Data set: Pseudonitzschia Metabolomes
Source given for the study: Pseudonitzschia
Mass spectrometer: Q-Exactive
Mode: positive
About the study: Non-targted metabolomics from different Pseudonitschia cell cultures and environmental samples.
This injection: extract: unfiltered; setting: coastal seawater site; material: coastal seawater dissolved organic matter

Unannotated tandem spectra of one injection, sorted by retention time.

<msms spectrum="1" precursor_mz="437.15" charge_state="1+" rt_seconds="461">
<mz>96.961 101.015 109.011 110.019 113.060 144.988 146.977 180.964 186.998 325.007</mz>
<intensity>5 3 6 4 15 100 10 11 5 4</intensity>
</msms>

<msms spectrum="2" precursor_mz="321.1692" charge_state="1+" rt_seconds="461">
<mz>107.086 119.086 133.102 159.117 173.133 243.139 257.154 261.149 303.159 321.168</mz>
<intensity>12 11 13 16 15 11 14 15 25 100</intensity>
</msms>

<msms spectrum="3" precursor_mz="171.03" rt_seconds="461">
<mz>78.997 97.008 102.013 120.024 130.008 143.040 148.019</mz>
<intensity>10 75 3 45 57 1 100</intensity>
</msms>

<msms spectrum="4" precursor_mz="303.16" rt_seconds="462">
<mz>145.102 157.102 159.117 171.117 215.144 243.138 257.154 285.149 285.185 303.158</mz>
<intensity>7 8 7 7 7 15 10 16 11 100</intensity>
</msms>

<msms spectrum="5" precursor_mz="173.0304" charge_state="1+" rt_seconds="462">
<mz>80.993 97.008 99.003 104.009 122.019 132.004 145.035 150.014 173.030</mz>
<intensity>1 3 12 2 67 22 2 100 4</intensity>
</msms>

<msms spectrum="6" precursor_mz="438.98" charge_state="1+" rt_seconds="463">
<mz>98.958 109.011 110.019 113.060 144.988 146.985 148.974 180.964 182.961 327.004</mz>
<intensity>5 6 5 25 100 49 9 7 12 6</intensity>
</msms>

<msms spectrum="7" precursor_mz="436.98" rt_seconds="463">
<mz>96.961 101.015 109.011 110.019 113.060 144.988 146.977 180.964 186.998 325.007</mz>
<intensity>6 3 5 3 18 100 10 13 4 5</intensity>
</msms>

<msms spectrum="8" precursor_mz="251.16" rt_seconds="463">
<mz>107.086 121.101 147.117 177.091 178.972 191.108 194.966 222.962 233.154 240.972</mz>
<intensity>5 3 3 5 32 3 5 100 5 24</intensity>
</msms>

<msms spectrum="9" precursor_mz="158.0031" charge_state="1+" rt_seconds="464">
<mz>78.997 97.008 106.992 120.024 125.002 130.008 148.018 158.003</mz>
<intensity>9 44 46 2 100 2 3 2</intensity>
</msms>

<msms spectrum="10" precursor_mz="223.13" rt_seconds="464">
<mz>97.029 163.112 166.972 176.981 178.971 181.123 194.966 194.991 199.997 223.133</mz>
<intensity>7 8 6 26 100 10 15 5 26 8</intensity>
</msms>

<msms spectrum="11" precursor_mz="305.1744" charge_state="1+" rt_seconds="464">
<mz>107.086 159.117 191.083 245.154 247.134 259.170 263.164 269.154 287.164 305.174</mz>
<intensity>15 12 19 25 18 18 27 14 34 100</intensity>
</msms>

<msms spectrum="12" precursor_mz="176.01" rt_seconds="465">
<mz>78.997 97.008 106.992 125.003 130.008 138.034 148.019 158.003 166.029 176.014</mz>
<intensity>5 26 37 100 3 3 10 22 10 16</intensity>
</msms>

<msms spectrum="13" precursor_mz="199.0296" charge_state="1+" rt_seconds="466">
<mz>78.997 97.008 106.992 125.003 130.008 148.019 158.003 176.014</mz>
<intensity>4 18 43 100 3 4 46 28</intensity>
</msms>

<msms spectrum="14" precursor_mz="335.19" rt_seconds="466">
<mz>105.070 119.086 131.086 145.102 157.102 159.117 271.169 299.165 303.158 317.175</mz>
<intensity>52 70 55 100 73 100 58 56 61 80</intensity>
</msms>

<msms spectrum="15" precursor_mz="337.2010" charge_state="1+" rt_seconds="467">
<mz>97.029 129.055 151.076 175.112 189.128 207.138 235.133 305.174 319.191 337.201</mz>
<intensity>25 7 32 5 11 17 88 10 5 100</intensity>
</msms>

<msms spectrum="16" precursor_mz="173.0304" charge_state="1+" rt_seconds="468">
<mz>97.008 99.003 104.008 122.019 132.004 145.035 150.014 173.030</mz>
<intensity>3 12 2 66 22 2 100 4</intensity>
</msms>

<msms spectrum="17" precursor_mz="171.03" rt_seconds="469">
<mz>78.997 88.953 97.008 102.013 120.024 130.008 143.040 148.019</mz>
<intensity>9 1 74 3 45 58 1 100</intensity>
</msms>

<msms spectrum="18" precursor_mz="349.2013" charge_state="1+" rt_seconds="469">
<mz>95.049 107.086 151.076 189.128 207.138 215.107 313.180 331.154 331.191 349.201</mz>
<intensity>28 26 90 27 22 26 28 22 55 100</intensity>
</msms>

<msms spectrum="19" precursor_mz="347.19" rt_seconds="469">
<mz>93.070 105.070 107.086 109.065 119.086 131.086 157.102 301.180 329.175 347.185</mz>
<intensity>16 16 20 15 17 15 17 18 32 100</intensity>
</msms>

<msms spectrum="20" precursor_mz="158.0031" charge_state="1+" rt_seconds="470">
<mz>78.997 97.008 106.992 120.024 125.003 130.008 148.019 158.003</mz>
<intensity>10 46 47 2 100 2 3 2</intensity>
</msms>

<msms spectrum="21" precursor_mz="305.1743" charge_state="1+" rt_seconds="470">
<mz>105.070 109.065 119.086 161.097 227.143 245.154 259.169 269.154 287.164 305.174</mz>
<intensity>10 13 11 11 16 19 15 13 32 100</intensity>
</msms>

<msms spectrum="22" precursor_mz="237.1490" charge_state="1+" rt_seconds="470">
<mz>131.086 145.101 163.112 173.133 177.092 191.143 194.966 195.970 219.138 237.147</mz>
<intensity>6 9 4 31 4 8 8 6 56 100</intensity>
</msms>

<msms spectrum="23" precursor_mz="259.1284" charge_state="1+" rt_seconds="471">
<mz>163.071 165.051 173.055 189.070 191.066 193.083 205.082 209.077 214.082 259.129</mz>
<intensity>15 7 3 4 100 1 2 17 4 89</intensity>
</msms>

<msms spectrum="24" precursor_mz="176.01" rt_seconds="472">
<mz>78.997 97.008 106.992 125.003 130.008 138.034 148.019 158.003 166.029 176.014</mz>
<intensity>4 25 37 100 3 2 10 23 10 17</intensity>
</msms>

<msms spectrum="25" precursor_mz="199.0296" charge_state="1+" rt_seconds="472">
<mz>78.997 97.008 106.992 125.003 130.008 148.019 158.003 176.014</mz>
<intensity>4 18 43 100 2 4 46 28</intensity>
</msms>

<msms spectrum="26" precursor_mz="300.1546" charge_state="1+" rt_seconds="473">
<mz>163.071 165.051 191.066 209.077 214.083 259.129 268.110 277.044 277.139 283.154</mz>
<intensity>5 3 64 11 2 100 2 2 45 3</intensity>
</msms>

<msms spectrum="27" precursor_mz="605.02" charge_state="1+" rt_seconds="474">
<mz>87.008 103.039 105.018 127.039 145.050 186.023 187.031 207.069 265.074 605.017</mz>
<intensity>11 1 1 28 100 2 1 22 2 3</intensity>
</msms>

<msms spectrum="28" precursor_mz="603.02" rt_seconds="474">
<mz>87.008 103.039 105.019 127.039 145.050 186.023 207.069 215.026 265.074 603.019</mz>
<intensity>11 1 1 27 100 2 23 1 3 3</intensity>
</msms>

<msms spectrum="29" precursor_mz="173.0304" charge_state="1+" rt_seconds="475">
<mz>80.993 97.008 99.003 104.009 122.019 132.004 145.035 150.014 173.030</mz>
<intensity>1 3 12 2 67 22 2 100 4</intensity>
</msms>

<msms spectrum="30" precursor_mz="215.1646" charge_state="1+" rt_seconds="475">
<mz>81.070 83.086 95.086 123.081 137.133 141.091 155.143 169.159 196.962 197.154</mz>
<intensity>9 10 16 9 45 15 100 19 7 57</intensity>
</msms>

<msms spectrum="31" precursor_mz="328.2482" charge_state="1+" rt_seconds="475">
<mz>81.070 95.086 98.097 123.081 140.107 141.091 158.118 176.128 311.222 328.249</mz>
<intensity>8 18 13 19 42 24 96 43 14 100</intensity>
</msms>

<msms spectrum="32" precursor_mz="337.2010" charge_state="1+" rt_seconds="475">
<mz>97.029 129.055 151.076 175.112 189.128 207.138 235.133 305.174 319.190 337.201</mz>
<intensity>24 5 33 7 10 17 88 11 5 100</intensity>
</msms>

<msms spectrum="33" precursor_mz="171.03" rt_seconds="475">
<mz>78.997 89.071 97.008 102.013 120.024 130.008 143.040 148.019</mz>
<intensity>9 1 77 3 46 58 2 100</intensity>
</msms>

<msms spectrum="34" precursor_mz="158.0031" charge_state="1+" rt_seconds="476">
<mz>78.997 97.008 106.992 120.024 125.002 130.008 148.018 158.003</mz>
<intensity>10 46 48 2 100 2 4 2</intensity>
</msms>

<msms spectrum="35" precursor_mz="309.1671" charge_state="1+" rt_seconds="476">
<mz>85.065 95.086 109.101 119.086 121.101 135.081 277.143 291.159 291.196 309.168</mz>
<intensity>12 12 14 13 15 11 18 12 15 100</intensity>
</msms>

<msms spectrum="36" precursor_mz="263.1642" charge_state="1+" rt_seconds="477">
<mz>99.044 119.086 147.081 161.096 189.091 203.107 217.123 245.116 245.154 263.164</mz>
<intensity>34 18 17 17 17 14 15 15 25 100</intensity>
</msms>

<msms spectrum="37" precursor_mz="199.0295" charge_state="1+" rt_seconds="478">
<mz>78.997 97.008 106.992 125.003 130.008 148.019 158.003 176.014</mz>
<intensity>4 18 43 100 3 4 47 28</intensity>
</msms>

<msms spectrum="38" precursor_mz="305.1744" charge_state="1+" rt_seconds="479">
<mz>135.081 151.076 163.076 205.123 221.118 245.154 247.133 259.170 287.164 305.174</mz>
<intensity>17 25 40 38 17 14 16 14 28 100</intensity>
</msms>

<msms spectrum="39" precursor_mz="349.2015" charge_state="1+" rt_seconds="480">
<mz>119.086 123.081 151.076 187.112 189.128 215.107 257.118 313.179 331.191 349.201</mz>
<intensity>17 21 100 17 26 31 21 26 41 74</intensity>
</msms>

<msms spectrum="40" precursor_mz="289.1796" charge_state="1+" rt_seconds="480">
<mz>109.065 135.081 151.076 159.117 187.112 205.123 229.159 243.175 271.170 289.180</mz>
<intensity>19 17 19 30 23 18 28 22 56 100</intensity>
</msms>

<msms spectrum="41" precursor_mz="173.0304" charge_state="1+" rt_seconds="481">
<mz>80.993 97.008 99.003 104.009 122.019 132.004 145.035 150.014 173.030</mz>
<intensity>1 3 12 2 66 22 2 100 4</intensity>
</msms>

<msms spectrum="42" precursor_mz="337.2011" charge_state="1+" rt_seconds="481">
<mz>93.070 95.085 107.086 119.086 123.081 151.075 179.106 235.133 319.191 337.200</mz>
<intensity>8 8 11 9 8 10 8 20 8 100</intensity>
</msms>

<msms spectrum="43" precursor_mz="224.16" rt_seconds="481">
<mz>113.964 141.959 155.975 159.969 164.107 177.957 178.123 179.975 200.974 206.154</mz>
<intensity>9 5 10 7 31 6 7 5 7 100</intensity>
</msms>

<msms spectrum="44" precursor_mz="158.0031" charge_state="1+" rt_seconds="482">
<mz>78.997 97.008 106.992 120.024 125.002 130.008 148.019 158.003</mz>
<intensity>9 43 45 2 100 2 3 2</intensity>
</msms>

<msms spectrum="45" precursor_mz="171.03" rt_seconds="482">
<mz>78.997 97.008 102.013 120.024 130.008 139.112 143.040 148.019</mz>
<intensity>10 76 3 46 60 1 1 100</intensity>
</msms>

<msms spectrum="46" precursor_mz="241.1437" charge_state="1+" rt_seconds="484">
<mz>107.086 121.101 125.096 135.117 163.112 177.128 181.123 205.123 223.133 241.144</mz>
<intensity>30 94 35 100 48 23 34 51 34 61</intensity>
</msms>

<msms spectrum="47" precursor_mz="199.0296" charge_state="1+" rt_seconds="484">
<mz>78.997 97.008 106.992 125.003 130.008 148.019 158.003 158.154 176.014</mz>
<intensity>4 18 43 100 2 4 46 3 28</intensity>
</msms>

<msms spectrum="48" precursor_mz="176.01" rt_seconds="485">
<mz>78.997 97.008 106.992 125.003 130.008 138.034 148.019 158.003 166.029 176.014</mz>
<intensity>4 27 38 100 3 3 11 23 11 16</intensity>
</msms>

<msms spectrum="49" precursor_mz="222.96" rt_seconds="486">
<mz>163.112 166.971 176.981 177.128 178.971 194.966 194.991 196.982 199.997 222.962</mz>
<intensity>2 3 13 3 44 7 3 2 13 100</intensity>
</msms>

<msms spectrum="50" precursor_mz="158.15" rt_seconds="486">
<mz>78.997 97.008 102.091 106.992 120.024 125.003 130.008 148.019</mz>
<intensity>10 48 3 48 2 100 2 3</intensity>
</msms>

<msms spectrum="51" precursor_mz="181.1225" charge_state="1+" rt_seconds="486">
<mz>93.070 95.086 107.086 111.044 125.060 135.081 135.117 145.102 163.112 181.123</mz>
<intensity>13 12 24 100 38 20 22 20 30 36</intensity>
</msms>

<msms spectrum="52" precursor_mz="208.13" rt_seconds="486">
<mz>84.960 102.970 120.981 125.986 143.997 166.972 173.982 174.985 184.969 208.134</mz>
<intensity>75 19 12 8 29 9 7 26 100 53</intensity>
</msms>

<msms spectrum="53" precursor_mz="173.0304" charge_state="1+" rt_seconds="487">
<mz>80.993 97.008 99.003 104.009 122.019 132.004 145.035 150.014 173.030</mz>
<intensity>1 3 12 2 67 22 2 100 4</intensity>
</msms>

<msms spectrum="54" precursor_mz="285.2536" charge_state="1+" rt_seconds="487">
<mz>85.065 88.112 110.060 152.144 170.154 180.139 197.165 198.149 267.243 285.254</mz>
<intensity>4 13 1 2 63 2 5 100 2 19</intensity>
</msms>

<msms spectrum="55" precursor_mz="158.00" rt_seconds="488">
<mz>78.997 97.008 106.992 120.024 125.002 130.008 148.018 158.003</mz>
<intensity>10 45 46 2 100 2 3 2</intensity>
</msms>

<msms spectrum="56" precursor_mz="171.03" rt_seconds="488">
<mz>78.997 97.008 102.013 120.024 130.008 143.040 148.019</mz>
<intensity>9 78 3 47 57 2 100</intensity>
</msms>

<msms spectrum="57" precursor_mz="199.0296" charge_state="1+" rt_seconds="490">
<mz>78.997 97.008 106.992 125.003 130.008 148.019 158.003 176.013</mz>
<intensity>4 19 44 100 3 4 47 28</intensity>
</msms>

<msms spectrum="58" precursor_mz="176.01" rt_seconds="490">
<mz>78.997 97.008 106.992 125.003 130.008 138.034 148.019 158.003 166.029 176.014</mz>
<intensity>4 26 38 100 3 3 10 23 11 16</intensity>
</msms>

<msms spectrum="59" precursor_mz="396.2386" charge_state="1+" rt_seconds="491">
<mz>83.049 95.049 95.086 107.086 121.101 123.081 139.112 163.112 165.091 179.143</mz>
<intensity>100 38 27 27 25 23 31 25 73 35</intensity>
</msms>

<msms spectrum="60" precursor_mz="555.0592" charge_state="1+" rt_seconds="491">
<mz>87.008 124.015 127.039 142.026 145.050 207.069 249.080 284.995 289.008 305.002</mz>
<intensity>9 100 88 16 63 11 8 14 5 58</intensity>
</msms>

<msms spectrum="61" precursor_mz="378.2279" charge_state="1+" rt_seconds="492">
<mz>93.070 95.049 95.086 107.086 121.102 163.112 165.091 167.086 270.087 378.231</mz>
<intensity>42 90 41 46 39 44 100 44 38 41</intensity>
</msms>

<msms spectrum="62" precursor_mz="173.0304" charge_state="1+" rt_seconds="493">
<mz>80.993 97.008 99.003 104.009 122.019 132.004 145.035 150.014 173.030</mz>
<intensity>1 3 12 2 67 22 2 100 4</intensity>
</msms>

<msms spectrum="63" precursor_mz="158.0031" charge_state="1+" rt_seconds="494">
<mz>78.997 97.008 106.992 120.024 125.002 130.008 148.018 158.003</mz>
<intensity>10 46 46 2 100 2 4 2</intensity>
</msms>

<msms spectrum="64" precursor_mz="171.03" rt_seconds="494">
<mz>78.997 88.953 97.008 102.013 120.024 130.008 143.040 148.019</mz>
<intensity>10 1 76 3 46 57 1 100</intensity>
</msms>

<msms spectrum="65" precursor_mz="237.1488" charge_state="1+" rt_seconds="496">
<mz>83.049 83.086 107.086 109.101 111.044 149.133 177.128 179.107 195.138 237.149</mz>
<intensity>24 27 27 24 27 35 36 69 66 100</intensity>
</msms>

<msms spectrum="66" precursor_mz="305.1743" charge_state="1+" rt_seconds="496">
<mz>83.086 107.086 109.101 157.101 161.096 203.107 245.153 259.170 287.164 305.174</mz>
<intensity>9 10 12 9 10 32 11 13 24 100</intensity>
</msms>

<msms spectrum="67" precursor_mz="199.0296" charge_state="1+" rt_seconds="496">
<mz>78.997 97.008 106.992 125.003 130.008 148.019 158.003 176.014</mz>
<intensity>4 19 45 100 3 4 47 28</intensity>
</msms>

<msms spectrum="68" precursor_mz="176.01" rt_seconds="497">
<mz>78.997 97.008 106.992 125.003 130.008 138.034 148.019 158.003 166.029 176.014</mz>
<intensity>4 26 36 100 3 3 11 23 11 16</intensity>
</msms>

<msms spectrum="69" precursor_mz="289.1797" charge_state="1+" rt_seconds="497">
<mz>85.029 125.060 133.101 145.101 151.076 165.091 187.148 191.107 271.169 289.180</mz>
<intensity>38 15 29 16 79 14 16 19 100 39</intensity>
</msms>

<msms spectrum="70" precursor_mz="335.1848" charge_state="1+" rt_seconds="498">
<mz>109.065 109.101 121.101 123.081 151.076 271.169 289.180 303.159 317.175 335.184</mz>
<intensity>8 9 9 11 13 10 9 23 12 100</intensity>
</msms>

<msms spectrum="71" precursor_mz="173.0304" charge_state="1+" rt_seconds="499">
<mz>97.008 99.003 104.009 122.019 132.004 145.035 150.014 173.030</mz>
<intensity>3 12 2 67 22 2 100 4</intensity>
</msms>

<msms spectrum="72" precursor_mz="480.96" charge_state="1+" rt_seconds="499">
<mz>87.008 101.060 127.039 143.071 145.050 163.016 189.058 207.069 249.080 480.965</mz>
<intensity>10 2 100 2 57 4 2 8 4 2</intensity>
</msms>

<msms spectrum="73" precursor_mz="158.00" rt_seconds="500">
<mz>78.997 97.008 106.992 120.024 125.002 130.008 148.018 158.003</mz>
<intensity>9 46 47 2 100 2 3 2</intensity>
</msms>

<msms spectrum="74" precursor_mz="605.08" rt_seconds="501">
<mz>75.044 87.008 105.018 107.086 117.010 139.076 143.034 161.045 257.025 315.030</mz>
<intensity>17 37 17 9 9 9 54 100 84 17</intensity>
</msms>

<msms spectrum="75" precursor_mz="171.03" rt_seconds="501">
<mz>78.997 97.008 102.013 120.024 130.008 143.040 148.019</mz>
<intensity>10 77 3 46 57 2 100</intensity>
</msms>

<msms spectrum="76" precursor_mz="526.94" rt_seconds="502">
<mz>81.070 87.008 95.050 95.086 101.060 121.102 123.081 127.039 143.034 145.050</mz>
<intensity>3 11 3 3 3 4 4 100 15 35</intensity>
</msms>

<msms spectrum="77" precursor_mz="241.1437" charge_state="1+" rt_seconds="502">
<mz>107.086 121.101 125.096 135.117 163.112 177.128 181.123 205.123 223.133 241.143</mz>
<intensity>30 100 37 100 51 25 35 55 40 67</intensity>
</msms>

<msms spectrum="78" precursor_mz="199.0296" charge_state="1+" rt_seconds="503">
<mz>78.997 97.008 106.992 125.003 130.008 148.019 158.003 176.014</mz>
<intensity>4 19 44 100 2 4 47 28</intensity>
</msms>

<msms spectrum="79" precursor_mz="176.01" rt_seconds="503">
<mz>78.997 97.008 106.992 125.003 130.008 138.034 148.019 158.003 166.029 176.014</mz>
<intensity>4 27 38 100 3 3 11 23 11 16</intensity>
</msms>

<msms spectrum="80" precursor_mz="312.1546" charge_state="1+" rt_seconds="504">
<mz>82.065 109.029 215.066 233.077 263.127 271.129 288.927 289.139 294.242 312.155</mz>
<intensity>6 4 14 23 6 40 4 100 13 10</intensity>
</msms>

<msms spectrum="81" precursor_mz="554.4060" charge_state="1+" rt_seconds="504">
<mz>95.086 156.102 238.180 312.217 444.348 462.359 500.376 518.385 536.396 554.407</mz>
<intensity>7 9 7 10 8 6 6 16 20 100</intensity>
</msms>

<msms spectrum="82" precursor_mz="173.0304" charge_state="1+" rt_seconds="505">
<mz>97.008 99.003 104.009 122.019 132.004 145.035 150.014 173.030</mz>
<intensity>3 12 2 67 22 3 100 4</intensity>
</msms>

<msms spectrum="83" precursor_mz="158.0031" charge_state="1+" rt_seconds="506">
<mz>78.997 97.008 106.992 120.024 125.002 130.008 148.019 158.003</mz>
<intensity>9 45 47 2 100 2 3 2</intensity>
</msms>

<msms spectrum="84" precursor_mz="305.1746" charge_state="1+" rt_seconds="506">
<mz>157.102 163.076 203.106 213.091 231.102 245.154 259.170 269.154 287.164 305.174</mz>
<intensity>15 24 15 33 15 19 18 15 52 100</intensity>
</msms>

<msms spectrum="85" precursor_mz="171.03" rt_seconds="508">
<mz>78.997 97.008 102.013 120.024 130.008 143.040 148.019</mz>
<intensity>10 75 3 46 56 1 100</intensity>
</msms>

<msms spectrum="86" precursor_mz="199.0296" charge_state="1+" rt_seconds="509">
<mz>78.997 97.008 106.992 125.003 130.008 148.019 158.003 176.014</mz>
<intensity>4 19 45 100 3 4 47 27</intensity>
</msms>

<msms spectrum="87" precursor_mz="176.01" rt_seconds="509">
<mz>78.997 97.008 106.992 125.003 130.008 138.034 148.019 158.003 166.029 176.014</mz>
<intensity>4 26 38 100 3 3 12 23 12 17</intensity>
</msms>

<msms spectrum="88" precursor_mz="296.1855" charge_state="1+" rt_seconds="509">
<mz>81.070 93.070 97.065 135.117 153.128 170.154 217.159 272.943 279.160 296.186</mz>
<intensity>8 8 9 23 40 100 10 11 9 13</intensity>
</msms>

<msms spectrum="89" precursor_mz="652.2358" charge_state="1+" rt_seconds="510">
<mz>86.097 104.107 125.096 132.102 133.102 154.194 184.074 464.666 524.323 652.236</mz>
<intensity>5 100 3 26 3 3 5 3 35 18</intensity>
</msms>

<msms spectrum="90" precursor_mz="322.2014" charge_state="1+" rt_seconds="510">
<mz>83.049 119.086 173.096 187.112 227.144 241.159 247.133 287.164 305.175 322.203</mz>
<intensity>8 13 6 9 7 6 10 100 32 20</intensity>
</msms>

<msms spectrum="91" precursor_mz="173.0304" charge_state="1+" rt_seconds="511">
<mz>80.993 97.008 99.003 104.009 122.019 132.004 145.035 150.014 173.030</mz>
<intensity>1 3 12 2 68 23 2 100 4</intensity>
</msms>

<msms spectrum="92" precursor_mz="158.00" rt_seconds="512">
<mz>78.997 97.008 106.992 120.024 125.003 130.008 148.019 158.003</mz>
<intensity>10 45 46 2 100 2 3 2</intensity>
</msms>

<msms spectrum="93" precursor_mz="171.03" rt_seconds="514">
<mz>78.997 89.071 97.008 102.013 120.024 130.008 143.040 148.019</mz>
<intensity>10 1 76 3 47 57 1 100</intensity>
</msms>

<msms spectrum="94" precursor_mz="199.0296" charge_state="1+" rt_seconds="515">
<mz>78.997 97.008 106.992 125.003 130.008 148.019 158.003 176.013</mz>
<intensity>4 19 44 100 3 4 48 28</intensity>
</msms>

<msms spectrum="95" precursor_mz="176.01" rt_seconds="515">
<mz>78.997 97.008 106.992 125.003 130.008 138.034 148.019 158.003 166.029 176.014</mz>
<intensity>4 26 37 100 3 3 11 23 11 16</intensity>
</msms>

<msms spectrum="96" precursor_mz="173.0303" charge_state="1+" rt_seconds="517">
<mz>97.008 99.003 104.009 122.019 132.004 145.035 150.014 173.030</mz>
<intensity>3 12 2 68 23 3 100 4</intensity>
</msms>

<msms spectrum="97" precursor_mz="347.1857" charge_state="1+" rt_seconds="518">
<mz>99.044 113.060 121.102 159.117 201.128 205.122 263.127 287.164 329.175 347.185</mz>
<intensity>16 41 17 22 21 19 16 18 31 100</intensity>
</msms>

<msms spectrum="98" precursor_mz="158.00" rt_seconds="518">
<mz>78.997 97.008 106.992 120.024 125.002 130.008 148.018 158.003</mz>
<intensity>11 46 48 2 100 2 3 2</intensity>
</msms>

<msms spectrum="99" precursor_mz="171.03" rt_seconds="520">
<mz>78.997 97.008 102.013 120.024 130.008 143.040 148.019</mz>
<intensity>9 73 3 46 57 2 100</intensity>
</msms>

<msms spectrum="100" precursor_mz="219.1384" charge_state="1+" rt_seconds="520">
<mz>121.065 135.044 135.081 149.060 149.096 163.076 164.084 177.091 191.107 219.138</mz>
<intensity>5 4 3 5 4 17 26 100 8 55</intensity>
</msms>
